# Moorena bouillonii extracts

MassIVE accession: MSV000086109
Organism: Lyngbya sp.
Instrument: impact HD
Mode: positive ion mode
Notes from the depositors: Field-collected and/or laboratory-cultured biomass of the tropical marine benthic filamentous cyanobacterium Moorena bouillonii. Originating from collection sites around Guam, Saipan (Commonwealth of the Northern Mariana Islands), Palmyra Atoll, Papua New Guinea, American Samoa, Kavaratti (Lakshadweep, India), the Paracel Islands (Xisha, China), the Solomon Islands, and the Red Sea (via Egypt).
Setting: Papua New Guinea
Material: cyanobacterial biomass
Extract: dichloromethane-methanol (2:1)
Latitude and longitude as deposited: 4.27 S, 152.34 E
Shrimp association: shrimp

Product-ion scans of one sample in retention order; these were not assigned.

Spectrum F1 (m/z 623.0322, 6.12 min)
125.966 | 4%
269.925 | 4%
289.931 | 5%
291.927 | 4%
331.944 | 9%
351.952 | 6%
353.949 | 4%
393.964 | 17%
413.971 | 13%
415.967 | 11%
455.983 | 15%
457.979 | 5%
475.991 | 18%
477.986 | 33%
478.983 | 4%
540.004 | 84%
541.008 | 9%
558.015 | 25%
561.285 | 9%
579.297 | 4%
621.307 | 20%
623.032 | 100%

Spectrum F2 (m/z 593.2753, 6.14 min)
503.242 | 100%
504.245 | 37%
505.244 | 7%
521.288 | 4%
549.285 | 42%
550.287 | 16%
565.280 | 7%
593.275 | 86%

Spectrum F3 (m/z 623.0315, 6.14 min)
289.931 | 5%
331.945 | 7%
351.950 | 6%
353.947 | 4%
393.964 | 17%
413.971 | 11%
415.966 | 11%
455.983 | 14%
457.979 | 4%
463.207 | 4%
475.990 | 16%
477.986 | 28%
478.982 | 4%
540.004 | 80%
541.008 | 9%
558.015 | 26%
559.019 | 4%
561.284 | 8%
579.297 | 4%
621.308 | 19%
623.031 | 100%

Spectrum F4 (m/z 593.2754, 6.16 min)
503.242 | 100%
504.245 | 36%
505.245 | 7%
521.288 | 5%
549.284 | 42%
550.288 | 17%
565.279 | 7%
593.275 | 88%

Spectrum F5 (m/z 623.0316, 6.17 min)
269.924 | 4%
289.931 | 4%
331.944 | 9%
351.951 | 6%
393.964 | 16%
395.960 | 4%
413.971 | 11%
415.966 | 12%
455.982 | 16%
457.979 | 5%
463.207 | 4%
475.990 | 18%
477.986 | 30%
478.980 | 4%
540.004 | 79%
541.006 | 10%
558.015 | 26%
559.017 | 3%
561.284 | 6%
579.295 | 4%
621.307 | 14%
623.031 | 100%

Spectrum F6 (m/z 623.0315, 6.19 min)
125.966 | 4%
269.923 | 4%
287.936 | 4%
289.931 | 7%
290.916 | 4%
291.927 | 4%
329.948 | 4%
331.944 | 11%
351.951 | 7%
353.948 | 5%
393.964 | 21%
395.959 | 4%
413.970 | 13%
415.967 | 12%
455.983 | 17%
457.980 | 5%
463.208 | 4%
475.990 | 21%
477.985 | 35%
540.004 | 86%
541.007 | 9%
558.015 | 28%
559.017 | 4%
561.284 | 6%
621.309 | 13%
623.031 | 100%

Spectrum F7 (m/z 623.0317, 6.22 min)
269.924 | 4%
289.932 | 5%
331.944 | 7%
351.951 | 6%
393.964 | 15%
413.972 | 10%
415.967 | 10%
455.983 | 14%
457.982 | 4%
475.991 | 16%
477.986 | 29%
478.987 | 4%
540.004 | 81%
541.006 | 9%
558.016 | 26%
561.284 | 5%
621.307 | 12%
623.032 | 100%

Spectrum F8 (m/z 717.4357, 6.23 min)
95.019 | 8%
109.037 | 7%
161.035 | 9%
165.106 | 30%
177.069 | 16%
205.102 | 8%
231.122 | 9%
243.122 | 7%
245.134 | 6%
261.133 | 9%
273.131 | 9%
313.168 | 75%
314.172 | 13%
327.181 | 8%
341.205 | 12%
369.199 | 8%
383.173 | 8%
399.209 | 7%
587.258 | 10%
598.255 | 6%
615.292 | 32%
616.298 | 19%
617.295 | 9%
639.244 | 6%
671.272 | 7%
715.478 | 6%
715.644 | 8%
717.433 | 100%

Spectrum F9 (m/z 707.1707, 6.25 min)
223.048 | 5%
224.048 | 3%
225.032 | 3%
284.997 | 4%
299.050 | 5%
300.051 | 3%
301.049 | 7%
355.063 | 10%
356.062 | 11%
357.060 | 14%
358.059 | 3%
359.018 | 5%
360.019 | 3%
361.016 | 6%
362.017 | 2%
371.093 | 3%
372.094 | 2%
373.090 | 3%
374.091 | 2%
431.082 | 4%
575.298 | 2%
577.307 | 2%
587.261 | 2%
615.258 | 2%
616.295 | 4%
704.317 | 10%
705.326 | 3%
707.170 | 100%

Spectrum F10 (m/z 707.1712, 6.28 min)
167.035 | 2%
223.047 | 7%
224.049 | 3%
225.042 | 4%
281.039 | 2%
284.996 | 5%
286.995 | 3%
299.050 | 7%
300.053 | 4%
301.049 | 7%
343.006 | 3%
355.062 | 11%
356.062 | 11%
357.059 | 14%
358.060 | 5%
359.021 | 5%
359.056 | 2%
360.021 | 5%
361.020 | 6%
362.018 | 2%
371.095 | 2%
372.094 | 2%
373.091 | 3%
430.084 | 2%
431.084 | 4%
577.305 | 2%
704.313 | 7%
707.170 | 100%

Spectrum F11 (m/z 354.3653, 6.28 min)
88.045 | 2%
158.131 | 2%
284.283 | 39%
285.286 | 7%
354.365 | 100%

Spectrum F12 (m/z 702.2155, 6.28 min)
73.014 | 8%
149.022 | 9%
167.034 | 11%
223.048 | 43%
224.048 | 9%
225.027 | 15%
266.985 | 9%
281.039 | 13%
284.998 | 28%
286.997 | 7%
297.070 | 10%
299.051 | 49%
300.051 | 11%
301.048 | 8%
341.009 | 12%
355.061 | 100%
356.062 | 33%
357.060 | 19%
359.021 | 48%
360.021 | 13%
361.018 | 8%
371.092 | 22%
372.096 | 9%
373.084 | 7%
429.083 | 22%
430.085 | 10%
431.079 | 7%
615.291 | 8%

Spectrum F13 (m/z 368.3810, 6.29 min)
102.064 | 4%
151.125 | 7%
156.115 | 5%
165.955 | 4%
184.149 | 4%
266.985 | 5%
298.299 | 22%
324.316 | 5%
366.364 | 26%
368.380 | 100%

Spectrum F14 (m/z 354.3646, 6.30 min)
88.045 | 2%
102.062 | 2%
158.133 | 2%
284.283 | 42%
285.286 | 8%
354.365 | 100%

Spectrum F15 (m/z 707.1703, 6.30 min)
223.048 | 7%
224.047 | 3%
225.030 | 3%
225.045 | 4%
284.995 | 4%
285.998 | 2%
286.997 | 3%
299.052 | 6%
300.050 | 4%
301.048 | 5%
343.008 | 2%
355.062 | 10%
356.062 | 10%
357.059 | 15%
358.060 | 3%
359.020 | 5%
359.059 | 2%
360.023 | 5%
361.019 | 7%
371.092 | 2%
372.095 | 3%
373.092 | 4%
429.083 | 2%
430.085 | 2%
431.078 | 4%
577.301 | 2%
704.317 | 5%
707.170 | 100%

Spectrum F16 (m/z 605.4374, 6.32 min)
123.016 | 9%
149.071 | 14%
150.080 | 9%
153.031 | 100%
154.034 | 10%
181.028 | 60%
205.102 | 48%
224.086 | 27%
249.133 | 10%
263.112 | 27%
277.128 | 15%
279.108 | 9%
337.151 | 32%
338.156 | 10%
363.169 | 78%
364.174 | 21%
370.244 | 9%
405.218 | 12%
406.222 | 19%
503.242 | 27%
519.238 | 28%
520.233 | 11%
563.300 | 13%
565.251 | 17%
587.427 | 29%
588.435 | 10%
603.457 | 17%
605.437 | 78%

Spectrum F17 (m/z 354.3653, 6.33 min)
88.045 | 2%
102.062 | 2%
284.283 | 43%
285.287 | 9%
354.365 | 100%

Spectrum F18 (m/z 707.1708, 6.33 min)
167.034 | 4%
223.049 | 9%
224.047 | 4%
225.043 | 4%
284.997 | 4%
285.999 | 3%
286.996 | 4%
299.054 | 7%
300.053 | 3%
301.049 | 6%
339.244 | 4%
343.009 | 3%
354.362 | 3%
355.062 | 14%
356.062 | 11%
357.060 | 14%
358.060 | 6%
359.021 | 7%
360.017 | 4%
361.019 | 8%
371.092 | 3%
431.086 | 5%
577.305 | 10%
578.310 | 3%
704.316 | 8%
705.314 | 3%
705.508 | 3%
707.170 | 100%

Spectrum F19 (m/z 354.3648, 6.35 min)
88.045 | 2%
102.062 | 2%
158.132 | 2%
284.283 | 38%
285.287 | 7%
354.365 | 100%

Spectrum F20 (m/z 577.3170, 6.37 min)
435.251 | 3%
477.351 | 6%
507.272 | 6%
535.269 | 61%
536.272 | 22%
537.274 | 4%
577.317 | 100%

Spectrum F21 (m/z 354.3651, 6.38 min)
102.064 | 2%
158.133 | 2%
172.149 | 2%
284.283 | 43%
285.285 | 5%
354.365 | 100%

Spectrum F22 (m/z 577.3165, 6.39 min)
507.274 | 5%
508.275 | 3%
534.261 | 3%
535.268 | 63%
536.272 | 24%
537.274 | 3%
549.320 | 3%
577.316 | 100%

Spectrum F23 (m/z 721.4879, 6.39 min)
91.008 | 1%
145.027 | 1%
185.021 | 1%
237.208 | 1%
283.216 | 1%
284.218 | 1%
311.247 | 2%
312.252 | 1%
370.244 | 1%
467.258 | 8%
468.262 | 2%
473.306 | 1%
495.291 | 16%
496.294 | 4%
721.488 | 100%

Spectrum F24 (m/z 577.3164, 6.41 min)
435.250 | 3%
507.274 | 7%
535.268 | 62%
536.272 | 25%
537.275 | 4%
577.316 | 100%

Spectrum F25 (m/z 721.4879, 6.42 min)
203.036 | 1%
237.206 | 1%
283.216 | 1%
311.247 | 2%
467.257 | 8%
468.261 | 2%
473.306 | 1%
495.290 | 16%
496.293 | 5%
497.297 | 1%
721.488 | 100%

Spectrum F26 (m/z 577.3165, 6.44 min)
507.273 | 6%
534.261 | 3%
535.268 | 62%
536.272 | 23%
537.274 | 4%
577.316 | 100%

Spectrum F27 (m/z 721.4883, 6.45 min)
203.036 | 1%
283.216 | 1%
311.248 | 2%
467.256 | 8%
468.264 | 2%
473.307 | 1%
495.290 | 16%
496.293 | 4%
497.294 | 1%
721.488 | 100%

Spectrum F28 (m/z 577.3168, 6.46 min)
507.273 | 8%
508.277 | 3%
534.260 | 3%
535.268 | 74%
536.272 | 27%
537.273 | 5%
549.321 | 3%
577.316 | 100%

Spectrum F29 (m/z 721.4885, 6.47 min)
95.055 | 1%
237.207 | 1%
283.214 | 1%
311.248 | 2%
312.251 | 1%
467.257 | 9%
468.260 | 3%
473.313 | 1%
495.289 | 16%
496.295 | 5%
497.300 | 1%
700.201 | 1%
719.337 | 1%
721.488 | 100%

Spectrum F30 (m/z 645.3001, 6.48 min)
355.063 | 18%
358.240 | 10%
501.253 | 10%
514.742 | 13%
521.255 | 12%
521.757 | 21%
522.257 | 14%
551.767 | 14%
571.785 | 16%
572.285 | 24%
572.783 | 10%
585.786 | 12%
594.278 | 14%
595.289 | 15%
601.290 | 11%
601.796 | 94%
602.297 | 84%
602.798 | 45%
603.303 | 15%
615.289 | 29%
615.790 | 31%
616.288 | 13%
635.287 | 12%
637.297 | 10%
642.479 | 12%
643.407 | 11%
643.497 | 20%
645.300 | 100%

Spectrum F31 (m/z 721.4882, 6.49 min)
109.076 | 1%
123.088 | 1%
135.091 | 2%
165.068 | 1%
165.106 | 2%
223.077 | 2%
243.068 | 1%
277.200 | 1%
311.247 | 2%
312.252 | 1%
313.169 | 1%
467.257 | 12%
468.260 | 1%
473.311 | 1%
495.292 | 23%
496.291 | 5%
497.291 | 1%
577.297 | 2%
609.310 | 2%
638.346 | 1%
640.191 | 1%
685.438 | 1%
700.204 | 2%
701.209 | 2%
718.437 | 1%
719.444 | 1%
719.482 | 1%
721.487 | 100%

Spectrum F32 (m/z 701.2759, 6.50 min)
283.215 | 27%
311.247 | 32%
355.063 | 20%
408.221 | 19%
500.188 | 11%
519.440 | 12%
537.203 | 17%
547.265 | 13%
583.247 | 30%
584.250 | 18%
585.240 | 19%
600.252 | 31%
601.253 | 27%
602.247 | 17%
609.224 | 23%
610.233 | 20%
611.229 | 13%
614.264 | 33%
615.272 | 15%
627.243 | 16%
665.296 | 17%
683.260 | 63%
684.262 | 14%
685.261 | 15%
698.445 | 11%
699.425 | 11%
699.487 | 12%
701.276 | 100%

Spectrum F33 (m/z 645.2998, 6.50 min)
237.063 | 89%
239.062 | 18%
284.997 | 17%
299.053 | 38%
355.063 | 100%
356.060 | 38%
357.059 | 44%
358.246 | 24%
359.023 | 19%
371.094 | 41%
372.094 | 19%
373.083 | 17%
390.270 | 18%
514.242 | 17%
521.250 | 22%
571.776 | 21%
572.283 | 21%
595.293 | 22%
601.794 | 100%
602.297 | 53%
602.797 | 31%
615.293 | 35%
615.789 | 32%
642.481 | 20%
643.294 | 19%
643.484 | 21%
643.530 | 23%
645.300 | 85%

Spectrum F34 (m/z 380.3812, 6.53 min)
83.055 | 2%
93.039 | 2%
95.054 | 4%
125.106 | 2%
137.033 | 2%
139.087 | 2%
166.099 | 2%
170.135 | 2%
175.096 | 3%
179.046 | 3%
268.283 | 4%
308.284 | 4%
310.298 | 8%
312.310 | 4%
321.127 | 2%
378.366 | 22%
380.382 | 100%

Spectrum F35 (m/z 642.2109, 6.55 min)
73.014 | 10%
149.023 | 8%
223.046 | 25%
225.027 | 12%
237.064 | 68%
238.066 | 14%
239.065 | 8%
255.219 | 12%
266.987 | 10%
281.037 | 13%
283.251 | 19%
284.258 | 8%
284.998 | 33%
285.998 | 7%
299.051 | 37%
300.051 | 12%
301.048 | 9%
311.285 | 10%
355.061 | 100%
356.061 | 33%
357.063 | 13%
359.019 | 21%
371.093 | 16%
372.098 | 7%
429.083 | 10%
565.276 | 7%
639.321 | 9%
640.588 | 8%

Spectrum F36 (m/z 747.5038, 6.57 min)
211.187 | 1%
285.230 | 3%
311.247 | 5%
312.252 | 1%
335.250 | 1%
469.274 | 17%
470.278 | 5%
471.289 | 1%
519.291 | 7%
520.292 | 2%
716.387 | 2%
745.466 | 1%
745.520 | 1%
747.504 | 100%

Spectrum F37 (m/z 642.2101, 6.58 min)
73.013 | 6%
149.022 | 5%
167.034 | 6%
223.048 | 23%
225.027 | 15%
237.064 | 68%
238.065 | 13%
239.075 | 8%
255.220 | 5%
266.986 | 8%
281.039 | 13%
283.251 | 13%
284.997 | 31%
285.997 | 5%
297.070 | 5%
299.050 | 50%
300.052 | 12%
301.048 | 8%
311.284 | 5%
341.010 | 6%
355.062 | 100%
356.063 | 36%
357.060 | 21%
359.020 | 27%
360.022 | 8%
361.019 | 6%
371.094 | 16%
429.084 | 8%

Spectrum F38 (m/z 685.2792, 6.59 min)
311.281 | 8%
313.164 | 5%
355.061 | 5%
493.182 | 6%
503.243 | 4%
537.206 | 7%
575.261 | 5%
585.251 | 5%
593.231 | 83%
594.236 | 31%
595.233 | 29%
596.229 | 9%
611.242 | 5%
621.228 | 32%
622.231 | 11%
623.230 | 17%
624.234 | 6%
636.288 | 4%
639.241 | 6%
649.303 | 8%
667.267 | 100%
668.271 | 53%
669.270 | 45%
670.272 | 15%
683.489 | 5%
685.278 | 56%

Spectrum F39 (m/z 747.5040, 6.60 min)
165.105 | 1%
185.022 | 1%
193.061 | 1%
211.189 | 1%
243.065 | 1%
285.231 | 2%
286.234 | 1%
311.247 | 5%
312.254 | 1%
325.263 | 1%
335.253 | 1%
447.290 | 1%
469.274 | 15%
470.277 | 4%
471.280 | 1%
519.289 | 8%
520.289 | 3%
716.383 | 9%
717.385 | 3%
745.465 | 1%
745.552 | 1%
745.598 | 1%
747.504 | 100%

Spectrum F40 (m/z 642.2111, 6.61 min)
73.013 | 10%
167.034 | 6%
223.047 | 28%
224.047 | 6%
225.027 | 15%
237.064 | 72%
238.066 | 14%
239.064 | 9%
266.985 | 10%
281.038 | 14%
283.251 | 14%
284.998 | 39%
285.998 | 9%
297.071 | 6%
299.051 | 49%
300.051 | 14%
301.048 | 8%
341.008 | 9%
355.062 | 100%
356.062 | 33%
357.060 | 19%
358.060 | 6%
359.020 | 23%
360.022 | 9%
361.020 | 5%
371.093 | 18%
429.084 | 9%
430.083 | 6%

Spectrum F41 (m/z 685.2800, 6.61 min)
355.062 | 5%
493.183 | 5%
519.192 | 6%
537.210 | 4%
575.261 | 4%
576.270 | 4%
593.231 | 86%
594.233 | 32%
595.233 | 28%
596.233 | 9%
621.227 | 30%
622.231 | 16%
623.225 | 14%
624.223 | 5%
667.269 | 100%
668.272 | 49%
669.267 | 40%
670.267 | 9%
682.331 | 4%
685.280 | 42%

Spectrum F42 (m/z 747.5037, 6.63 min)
185.023 | 1%
211.187 | 2%
285.231 | 2%
286.233 | 1%
311.247 | 5%
312.251 | 1%
372.263 | 1%
469.273 | 18%
470.276 | 3%
471.277 | 1%
519.291 | 7%
520.295 | 2%
716.383 | 13%
717.384 | 6%
718.389 | 2%
745.488 | 1%
745.562 | 1%
747.505 | 100%

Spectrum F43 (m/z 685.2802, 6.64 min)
593.230 | 82%
594.235 | 31%
595.231 | 29%
596.233 | 8%
621.226 | 31%
622.230 | 13%
623.227 | 12%
667.269 | 100%
668.271 | 43%
669.266 | 37%
670.272 | 10%
685.278 | 21%

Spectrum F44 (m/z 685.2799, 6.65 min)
493.178 | 5%
593.231 | 96%
594.234 | 35%
595.230 | 35%
596.231 | 11%
621.228 | 37%
622.232 | 13%
623.225 | 14%
624.230 | 5%
667.269 | 100%
668.272 | 43%
669.268 | 40%
670.272 | 11%
685.280 | 19%

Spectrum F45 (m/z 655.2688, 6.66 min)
495.193 | 1%
503.239 | 3%
519.239 | 2%
549.281 | 2%
559.268 | 9%
560.269 | 4%
561.283 | 2%
567.208 | 2%
571.783 | 2%
591.300 | 3%
593.276 | 5%
594.279 | 1%
595.246 | 34%
596.249 | 14%
597.245 | 11%
598.249 | 4%
609.230 | 2%
619.296 | 9%
620.298 | 7%
621.303 | 4%
627.237 | 2%
652.447 | 2%
653.303 | 3%
653.473 | 1%
653.504 | 2%
655.268 | 100%

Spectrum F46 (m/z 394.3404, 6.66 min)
134.072 | 13%
135.077 | 1%
268.287 | 1%
322.244 | 3%
323.250 | 3%
324.253 | 1%
394.340 | 100%

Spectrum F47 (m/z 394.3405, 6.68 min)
134.072 | 15%
135.075 | 2%
322.243 | 3%
323.250 | 3%
324.254 | 1%
392.380 | 1%
394.340 | 100%

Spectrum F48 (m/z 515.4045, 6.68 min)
193.101 | 100%
194.105 | 11%
237.095 | 12%
515.406 | 4%

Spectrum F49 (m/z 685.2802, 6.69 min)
493.178 | 4%
593.231 | 85%
594.233 | 31%
595.232 | 29%
596.230 | 8%
621.226 | 37%
622.230 | 12%
623.226 | 12%
624.234 | 4%
667.269 | 100%
668.272 | 49%
669.268 | 46%
670.268 | 9%
685.278 | 20%

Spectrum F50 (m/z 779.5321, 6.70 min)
223.047 | 3%
299.049 | 3%
311.248 | 4%
355.061 | 7%
359.020 | 3%
495.290 | 62%
496.293 | 19%
497.295 | 4%
779.531 | 100%

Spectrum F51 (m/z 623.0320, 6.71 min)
289.931 | 5%
291.928 | 4%
331.945 | 10%
351.952 | 7%
353.948 | 4%
393.965 | 17%
413.971 | 11%
415.967 | 10%
455.983 | 15%
457.979 | 5%
475.990 | 18%
477.986 | 31%
540.004 | 77%
541.006 | 9%
558.015 | 28%
621.308 | 4%
623.032 | 100%
